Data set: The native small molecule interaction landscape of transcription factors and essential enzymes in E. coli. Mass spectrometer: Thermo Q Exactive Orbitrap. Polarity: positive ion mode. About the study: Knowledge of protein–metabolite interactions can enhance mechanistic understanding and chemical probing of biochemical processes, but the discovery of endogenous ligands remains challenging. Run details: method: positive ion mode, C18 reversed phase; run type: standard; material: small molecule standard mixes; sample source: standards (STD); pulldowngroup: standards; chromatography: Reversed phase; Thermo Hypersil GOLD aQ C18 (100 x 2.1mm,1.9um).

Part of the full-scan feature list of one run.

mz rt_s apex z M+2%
177.127 399 3.6e4 - -
247.169 399 3.2e4 - -
418.174 400 1.2e5 - -
423.130 400 6.1e4 - -
456.346 401 1.6e5 - -
437.312 401 1.3e5 1 -
397.291 401 6.1e4 - -
443.354 401 5.4e4 - -
253.252 401 4.9e4 - -
261.221 401 3.9e4 - -
207.174 401 3.8e4 - -
411.307 401 3.7e4 - -
181.049 402 2.2e5 - -
423.327 402 1.9e5 1 -
150.026 402 1.8e5 - -
464.373 402 1.5e5 1 -
261.148 402 1.5e5 - -
518.233 402 1.4e5 1 -
429.239 402 1.1e5 - -
532.212 402 9.8e4 - -
449.336 402 9.7e4 - -
642.209 403 8.0e4 - -
357.208 403 3.9e4 - -
325.236 403 3.8e4 - -
259.190 404 1.3e5 - -
241.180 404 4.4e4 - -
311.147 404 4.0e4 - -
445.120 405 1.5e5 - -
446.120 405 7.6e4 - -
356.069 405 6.5e4 - -
271.319 405 5.5e4 - -
549.238 406 2.2e5 1 -
409.292 406 5.9e4 - -
339.326 406 5.6e4 - -
429.088 406 4.8e4 - -
355.272 406 4.1e4 - -
247.169 406 3.5e4 - -
379.318 406 3.4e4 - -
407.313 407 6.3e4 - -
329.343 407 5.8e4 - -
